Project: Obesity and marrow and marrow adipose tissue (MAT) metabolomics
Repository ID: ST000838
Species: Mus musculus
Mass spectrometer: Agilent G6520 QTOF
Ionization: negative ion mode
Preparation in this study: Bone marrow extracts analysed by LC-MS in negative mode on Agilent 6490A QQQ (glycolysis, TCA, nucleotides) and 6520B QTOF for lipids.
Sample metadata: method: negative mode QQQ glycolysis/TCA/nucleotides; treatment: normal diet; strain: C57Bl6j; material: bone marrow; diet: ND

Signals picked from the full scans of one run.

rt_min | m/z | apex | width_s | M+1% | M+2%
16.18 | 515.285 | 1.3e3 | 48 | - | -
16.18 | 459.224 | 1.1e3 | 7 | - | -
16.22 | 470.258 | 1.5e3 | 142 | 41 | 86
16.22 | 294.824 | 1.5e3 | 43 | - | -
16.22 | 278.848 | 1.3e3 | 67 | - | -
16.25 | 245.112 | 1.3e3 | 8 | - | -
16.27 | 160.842 | 2.0e3 | 57 | - | -
16.32 | 689.320 | 2.3e3 | 18 | 41 | 24
16.32 | 154.941 | 1.8e3 | 7 | - | -
16.33 | 162.839 | 1.9e3 | 57 | - | -
16.37 | 197.809 | 2.1e3 | 53 | - | -
16.37 | 772.888 | 2.0e3 | 10 | 95 | -
16.37 | 743.868 | 1.9e3 | 10 | 78 | -
16.37 | 199.805 | 1.1e3 | 57 | - | -
16.38 | 249.979 | 1.7e3 | 9 | - | -
16.38 | 758.870 | 1.2e3 | 9 | 91 | -
16.42 | 632.762 | 1.8e3 | 8 | 84 | -
16.43 | 259.131 | 4.8e3 | 14 | 19 | -
16.45 | 676.277 | 1.3e3 | 9 | 49 | -
16.47 | 316.101 | 1.7e3 | 8 | - | -
16.50 | 204.914 | 1.8e3 | 76 | - | -
16.55 | 429.968 | 2.3e3 | 18 | - | -
16.55 | 208.935 | 1.4e3 | 50 | - | -
16.55 | 850.921 | 1.3e3 | 14 | 99 | -
16.55 | 431.966 | 1.3e3 | 8 | - | -
16.57 | 413.993 | 2.9e3 | 17 | 20 | 58
16.58 | 399.050 | 1.3e3 | 6 | - | -
16.58 | 378.018 | 1.2e3 | 17 | - | -
16.60 | 431.964 | 1.3e3 | 9 | - | -
16.60 | 294.120 | 1.0e3 | 17 | - | -
16.62 | 400.121 | 2.5e3 | 9 | - | -
16.63 | 154.944 | 2.0e3 | 31 | - | -
16.65 | 217.085 | 4.1e3 | 14 | - | -
16.65 | 231.101 | 2.3e3 | 11 | - | -
16.67 | 315.044 | 2.3e3 | 17 | - | -
16.67 | 203.069 | 1.9e3 | 12 | - | -
16.68 | 257.078 | 1.4e3 | 6 | - | -
16.70 | 232.925 | 2.7e3 | 70 | - | -
16.72 | 275.091 | 4.9e3 | 8 | - | -
16.72 | 489.280 | 1.8e3 | 52 | - | -
16.72 | 286.913 | 1.3e3 | 37 | - | -
16.72 | 388.130 | 1.1e3 | 13 | - | -
16.73 | 138.968 | 1.5e3 | 5 | - | -
16.75 | 172.959 | 4.3e3 | 75 | - | -
16.75 | 379.998 | 4.1e3 | 9 | - | -
16.75 | 417.957 | 2.7e3 | 8 | - | -
16.75 | 300.042 | 2.5e3 | 9 | - | -
16.76 | 247.043 | 3.0e3 | 122 | - | -
16.76 | 243.064 | 2.6e3 | 8 | - | -
16.76 | 279.100 | 1.8e3 | 12 | - | -
16.76 | 328.059 | 1.3e3 | 8 | - | -
16.76 | 189.495 | 1.2e3 | 8 | - | -
16.76 | 325.021 | 1.1e3 | 17 | - | -
16.78 | 469.104 | 2.2e3 | 10 | - | -
16.78 | 433.297 | 1.3e3 | 90 | - | -
16.78 | 249.110 | 1.2e3 | 17 | - | -
16.80 | 218.069 | 2.3e3 | 6 | - | -
16.80 | 461.271 | 1.7e3 | 80 | - | -
16.80 | 144.067 | 1.1e3 | 7 | - | -
16.81 | 247.095 | 1.6e3 | 11 | - | -
16.83 | 366.988 | 1.8e3 | 11 | - | -
16.83 | 351.016 | 1.4e3 | 7 | - | -
16.83 | 291.084 | 1.1e3 | 11 | - | -
16.85 | 284.270 | 1.3e3 | 46 | - | -
16.85 | 351.013 | 1.1e3 | 13 | - | -
16.85 | 215.129 | 1.1e3 | 6 | - | -
16.91 | 196.024 | 4.1e3 | 10 | - | -
16.91 | 232.002 | 3.6e3 | 10 | 18 | -
16.91 | 269.957 | 3.5e3 | 9 | - | -
16.91 | 156.031 | 3.1e3 | 12 | - | -
16.91 | 371.073 | 2.5e3 | 10 | - | -
16.91 | 692.858 | 2.3e3 | 10 | 96 | -
16.91 | 249.973 | 2.0e3 | 14 | - | -
16.91 | 422.158 | 1.6e3 | 10 | - | -
16.91 | 247.975 | 1.4e3 | 9 | - | -
16.93 | 115.005 | 4.5e3 | 10 | - | -
16.93 | 88.041 | 3.4e3 | 10 | - | -
16.93 | 387.046 | 3.3e3 | 7 | 18 | -
16.93 | 285.931 | 2.9e3 | 9 | - | -
16.93 | 371.076 | 2.8e3 | 8 | - | -
16.93 | 112.043 | 2.0e3 | 11 | - | -
16.93 | 233.994 | 1.7e3 | 11 | - | -
16.93 | 253.983 | 1.6e3 | 11 | - | -
16.93 | 409.029 | 1.4e3 | 7 | - | -
16.93 | 425.003 | 1.3e3 | 7 | - | -
16.93 | 446.984 | 1.1e3 | 9 | - | -
16.93 | 294.001 | 1.0e3 | 7 | - | -
16.95 | 271.954 | 1.7e3 | 10 | - | -
16.95 | 132.032 | 1.4e3 | 13 | - | -
16.95 | 287.928 | 1.4e3 | 11 | - | -
16.95 | 260.091 | 1.1e3 | 20 | - | -
16.95 | 1008.509 | 1.1e3 | 11 | - | -
16.96 | 114.020 | 4.4e3 | 12 | - | -
16.96 | 233.079 | 4.2e3 | 18 | - | -
16.96 | 274.106 | 1.6e3 | 10 | - | -
17.00 | 154.942 | 1.5e3 | 13 | - | -
17.00 | 138.942 | 1.5e3 | 58 | - | -
17.01 | 279.233 | 1.1e3 | 35 | - | -
17.03 | 344.030 | 1.8e3 | 16 | - | -
17.03 | 219.064 | 1.2e3 | 10 | - | -
17.05 | 173.082 | 2.2e3 | 6 | - | -
17.05 | 476.076 | 1.3e3 | 9 | - | -
17.05 | 328.060 | 1.3e3 | 43 | - | -
17.06 | 686.143 | 2.3e3 | 11 | 36 | -
17.06 | 103.040 | 2.0e3 | 6 | - | -
17.06 | 258.923 | 1.3e3 | 27 | - | -
17.06 | 157.010 | 1.3e3 | 6 | - | -
17.06 | 145.052 | 1.2e3 | 10 | - | -
17.06 | 470.257 | 1.0e3 | 6 | - | -
17.08 | 247.042 | 2.0e3 | 14 | - | -
17.08 | 188.982 | 1.3e3 | 29 | - | -
17.08 | 286.914 | 1.2e3 | 9 | - | -
17.10 | 145.054 | 1.4e3 | 14 | - | -
17.10 | 203.068 | 1.1e3 | 7 | - | -
17.11 | 249.979 | 1.4e3 | 10 | - | -
17.13 | 279.237 | 1.2e3 | 8 | - | -
17.16 | 702.995 | 2.1e3 | 11 | - | -
17.16 | 775.925 | 1.3e3 | 13 | - | -
17.16 | 757.920 | 1.2e3 | 13 | - | -
17.16 | 759.946 | 1.1e3 | 12 | 31 | -
17.18 | 703.987 | 4.7e3 | 13 | 30 | 19
17.18 | 681.991 | 4.5e3 | 14 | - | -
17.18 | 686.020 | 2.4e3 | 14 | - | -
17.18 | 723.975 | 1.7e3 | 14 | - | -
17.18 | 635.127 | 1.5e3 | 11 | - | -
17.18 | 755.921 | 1.4e3 | 15 | - | -
17.18 | 673.019 | 1.3e3 | 10 | 49 | -
17.20 | 651.098 | 2.3e3 | 9 | - | -
17.20 | 494.050 | 2.1e3 | 13 | - | -
17.20 | 688.010 | 1.7e3 | 14 | - | -
17.20 | 710.048 | 1.6e3 | 15 | - | -
17.20 | 741.945 | 1.6e3 | 13 | 30 | 29
17.21 | 739.949 | 2.4e3 | 14 | - | -
17.21 | 650.044 | 1.9e3 | 15 | - | -
17.21 | 777.917 | 1.8e3 | 15 | 22 | -
17.21 | 716.327 | 1.8e3 | 26 | - | -
17.21 | 644.536 | 1.5e3 | 13 | - | -
17.21 | 674.011 | 1.2e3 | 10 | 47 | -
17.21 | 665.026 | 1.1e3 | 9 | 46 | -
17.23 | 563.071 | 4.6e3 | 13 | 22 | -
17.23 | 607.296 | 1.7e3 | 5 | - | -
17.23 | 111.020 | 1.3e3 | 13 | - | -
17.23 | 682.993 | 1.2e3 | 13 | - | -
17.25 | 784.060 | 1.1e3 | 12 | - | -
17.26 | 119.019 | 3.2e3 | 15 | - | -
17.28 | 800.036 | 2.6e3 | 11 | 24 | -
17.28 | 816.012 | 2.0e3 | 11 | 30 | 28
17.30 | 837.989 | 1.2e3 | 11 | - | -
17.31 | 279.037 | 2.6e3 | 11 | - | -
17.31 | 276.027 | 2.4e3 | 13 | - | -
17.31 | 228.930 | 1.7e3 | 12 | - | -
17.31 | 235.993 | 1.2e3 | 16 | - | -
17.33 | 304.995 | 2.9e3 | 9 | - | -
17.33 | 308.995 | 2.9e3 | 13 | - | -
17.33 | 154.996 | 2.3e3 | 15 | - | -
17.33 | 703.062 | 1.7e3 | 7 | - | -
17.33 | 244.904 | 1.2e3 | 15 | - | -
17.33 | 230.925 | 1.0e3 | 17 | - | -
17.35 | 236.989 | 4.8e3 | 17 | 9 | -
17.35 | 289.020 | 3.3e3 | 9 | - | -
17.35 | 170.971 | 2.8e3 | 13 | - | -
17.35 | 667.091 | 1.9e3 | 7 | 37 | -
17.35 | 190.974 | 1.6e3 | 11 | - | -
17.35 | 326.977 | 1.1e3 | 8 | - | -
17.36 | 115.101 | 1.1e3 | 17 | - | -
17.38 | 665.113 | 1.2e3 | 9 | - | -
17.38 | 759.008 | 1.1e3 | 6 | - | -
17.39 | 256.238 | 1.4e3 | 101 | - | -
17.41 | 282.023 | 2.4e3 | 8 | - | -
17.41 | 522.045 | 2.0e3 | 9 | 24 | -
17.41 | 609.018 | 1.2e3 | 8 | - | -
17.43 | 660.966 | 4.2e3 | 9 | 27 | 61
17.43 | 624.990 | 3.5e3 | 8 | - | -
17.43 | 640.964 | 2.4e3 | 8 | 22 | -
17.43 | 557.021 | 1.4e3 | 5 | - | -
17.43 | 646.983 | 1.3e3 | 8 | - | -
17.43 | 700.916 | 1.2e3 | 6 | - | -
17.44 | 676.941 | 3.4e3 | 9 | 18 | 64
17.44 | 568.047 | 1.8e3 | 9 | - | -
17.44 | 595.019 | 1.8e3 | 7 | 36 | -
17.44 | 596.024 | 1.5e3 | 9 | - | -
17.44 | 682.952 | 1.3e3 | 9 | - | -
17.46 | 698.921 | 1.4e3 | 10 | - | -
17.48 | 309.111 | 4.3e3 | 15 | 20 | -
17.48 | 598.039 | 1.3e3 | 8 | - | -
17.48 | 447.067 | 1.2e3 | 10 | - | -
17.48 | 664.299 | 1.2e3 | 11 | - | -
17.48 | 407.282 | 1.1e3 | 115 | - | -
17.49 | 463.041 | 1.7e3 | 12 | - | -
17.49 | 769.146 | 1.6e3 | 9 | 33 | -
17.51 | 822.109 | 2.4e3 | 11 | 43 | 22
17.51 | 806.136 | 2.3e3 | 9 | 38 | -
17.51 | 391.574 | 1.3e3 | 9 | - | -
17.53 | 489.280 | 2.0e3 | 27 | - | -
17.53 | 853.935 | 1.4e3 | 18 | 92 | -
17.53 | 919.164 | 1.3e3 | 16 | - | -
17.53 | 435.070 | 1.2e3 | 14 | - | -
17.54 | 626.036 | 3.4e3 | 6 | 22 | -
17.54 | 917.833 | 3.0e3 | 16 | 147 | -
17.54 | 610.062 | 2.9e3 | 8 | - | -
